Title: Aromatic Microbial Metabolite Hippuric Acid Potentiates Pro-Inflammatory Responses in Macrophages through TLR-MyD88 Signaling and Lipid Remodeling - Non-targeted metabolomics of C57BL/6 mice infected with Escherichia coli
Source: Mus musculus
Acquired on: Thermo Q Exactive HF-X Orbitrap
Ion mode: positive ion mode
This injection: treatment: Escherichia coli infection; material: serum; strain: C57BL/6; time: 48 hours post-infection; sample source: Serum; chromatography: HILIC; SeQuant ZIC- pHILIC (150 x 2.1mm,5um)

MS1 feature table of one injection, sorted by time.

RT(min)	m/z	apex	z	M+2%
13.30	195.123	1.2e6	-	-
13.32	194.085	6.9e6	-	-
13.32	165.088	6.4e6	-	-
13.32	59.061	5.6e6	-	-
13.32	300.690	3.2e5	2	-
13.33	118.087	6.4e6	-	-
13.35	563.925	3.0e5	-	-
13.37	61.040	2.0e6	-	-
13.39	88.076	5.3e6	-	-
13.39	147.113	3.0e6	-	-
13.39	253.023	7.3e5	-	-
13.41	157.081	5.5e6	-	-
13.45	170.093	6.5e6	-	-
13.45	214.091	3.8e6	-	-
13.49	255.019	3.0e5	-	-
13.50	122.082	6.8e6	-	-
13.50	147.109	5.4e5	-	-
13.52	212.090	9.8e5	-	-
13.52	176.967	4.0e5	-	-
13.54	118.087	6.0e6	-	-
13.54	172.134	2.8e6	-	-
13.54	195.123	1.2e6	-	-
13.54	239.106	5.5e5	-	-
13.54	164.085	4.3e5	-	-
13.56	214.091	4.6e6	-	-
13.56	155.127	3.8e6	-	-
13.56	499.042	2.5e6	1	-
13.56	323.077	1.5e6	-	-
13.56	129.103	1.3e6	-	-
13.56	118.079	1.3e6	-	-
13.56	90.095	6.6e5	-	-
13.56	93.045	3.9e5	-	-
13.58	358.201	2.0e6	1	-
13.58	137.104	9.5e5	-	-
13.58	521.024	6.3e5	-	-
13.58	234.078	3.6e5	-	-
13.60	160.076	2.2e6	-	-
13.60	156.081	9.5e5	-	-
13.60	212.101	8.5e5	-	-
13.60	345.059	6.3e5	-	-
13.60	169.095	4.5e5	-	-
13.60	191.103	3.4e5	-	-
13.62	148.110	7.2e5	-	-
13.64	114.092	6.6e6	-	-
13.64	157.074	1.3e6	-	-
13.64	675.006	5.2e5	-	-
13.65	212.090	8.8e5	-	-
13.65	95.061	7.8e5	-	-
13.65	102.092	4.3e5	-	-
13.65	156.061	3.6e5	-	-
13.65	156.083	3.2e5	-	-
13.65	212.070	2.9e5	-	-
13.69	170.093	4.5e6	-	-
13.69	124.087	5.1e5	-	-
13.71	122.081	6.7e6	-	-
13.71	172.134	2.7e6	-	-
13.73	59.061	5.6e6	-	-
13.75	156.081	7.0e5	-	-
13.77	160.076	3.0e6	-	-
13.79	122.081	6.8e6	-	-
13.79	118.087	6.5e6	-	-
13.79	160.076	3.9e6	-	-
13.81	212.090	6.7e5	-	-
13.82	114.092	6.3e6	-	-
13.82	195.123	1.1e6	-	-
13.82	212.091	6.3e5	-	-
13.88	135.102	3.9e6	-	-
13.90	161.079	3.9e5	-	-
13.92	185.128	6.0e6	-	-
13.92	104.107	3.6e5	-	-
13.94	369.962	4.5e5	-	-
13.96	59.061	5.5e6	-	-
13.96	177.103	1.4e6	-	-
13.98	122.082	6.8e6	-	-
13.98	114.092	6.7e6	-	-
13.98	171.113	4.4e6	-	-
13.98	172.134	2.6e6	-	-
13.98	175.114	5.0e5	-	-
13.98	124.087	3.8e5	-	-
13.99	158.961	9.4e5	-	-
14.01	114.092	6.4e6	-	-
14.01	122.082	6.3e6	-	-
14.01	175.115	8.5e5	-	-
14.01	161.097	3.1e5	-	-
14.05	184.124	9.2e5	-	-
14.05	184.131	3.3e5	-	-
14.07	130.098	9.9e5	-	-
14.07	158.093	7.7e5	-	-
14.07	386.207	6.0e5	1	-
14.07	256.166	3.6e5	-	-
14.09	176.117	1.5e6	1	-
14.09	116.071	1.3e6	-	-
14.09	175.101	3.1e5	-	-
14.11	176.123	6.9e6	1	-
14.11	59.061	6.0e6	-	-
14.11	175.139	3.0e5	-	-
14.13	194.085	7.0e6	-	-
14.13	88.076	5.4e6	-	-
14.13	172.134	2.5e6	-	-
14.13	195.123	9.9e5	-	-
